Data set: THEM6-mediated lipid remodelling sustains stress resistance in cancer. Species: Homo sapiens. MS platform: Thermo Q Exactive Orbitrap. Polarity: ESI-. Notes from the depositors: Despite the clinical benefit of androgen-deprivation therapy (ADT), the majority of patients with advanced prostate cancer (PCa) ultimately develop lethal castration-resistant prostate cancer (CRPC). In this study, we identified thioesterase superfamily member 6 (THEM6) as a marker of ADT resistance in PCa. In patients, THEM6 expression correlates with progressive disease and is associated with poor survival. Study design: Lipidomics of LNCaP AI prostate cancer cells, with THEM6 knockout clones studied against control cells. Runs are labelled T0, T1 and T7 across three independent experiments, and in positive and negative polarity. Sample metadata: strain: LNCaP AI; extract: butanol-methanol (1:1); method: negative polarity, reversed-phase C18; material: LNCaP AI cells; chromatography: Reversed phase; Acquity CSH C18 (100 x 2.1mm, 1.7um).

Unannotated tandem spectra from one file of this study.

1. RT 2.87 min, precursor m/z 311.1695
S, >50%: 311.1689. W, <10%: 60.0418,63.9520,94.1019,145.0199,168.9898,183.0106,207.1326.

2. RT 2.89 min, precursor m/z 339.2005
S, >50%: 339.1990. M, 10-50%: 163.1127. W, <10%: 184.1696.

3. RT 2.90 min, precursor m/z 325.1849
S, >50%: 325.1844. W, <10%: 118.0160,183.0127,275.7317,284.0466.

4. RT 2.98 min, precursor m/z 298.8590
S, >50%: 56.3663,58.6585,62.1001,64.1153,67.2039,69.5499,104.2359,136.2658,174.5615,206.5606,281.8504.

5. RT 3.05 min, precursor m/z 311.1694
S, >50%: 311.1688. W, <10%: 183.0120,228.1709.

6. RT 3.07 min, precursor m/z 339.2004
S, >50%: 339.2000. W, <10%: 72.0794,98.0965,200.1788,203.0903,306.9876.

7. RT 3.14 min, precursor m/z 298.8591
S, >50%: 61.9860,69.0373,72.0854,175.8371,248.1573.

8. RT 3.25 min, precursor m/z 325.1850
S, >50%: 325.1844. W, <10%: 59.0141,65.9303,72.0456,95.1126,127.8501,160.8983,183.0131,239.2919,306.8184.

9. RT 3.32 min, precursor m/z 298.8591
S, >50%: 78.9586,280.8108. M, 10-50%: 69.9426,158.9533,202.8736.

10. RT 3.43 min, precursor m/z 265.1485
S, >50%: 265.1480. M, 10-50%: 96.9601.

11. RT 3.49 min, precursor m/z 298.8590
S, >50%: 280.8086. M, 10-50%: 170.0813,235.0294.

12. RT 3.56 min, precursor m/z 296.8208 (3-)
S, >50%: 278.8095. M, 10-50%: 78.9587,176.9361,296.8201. W, <10%: 216.8535,279.8104.
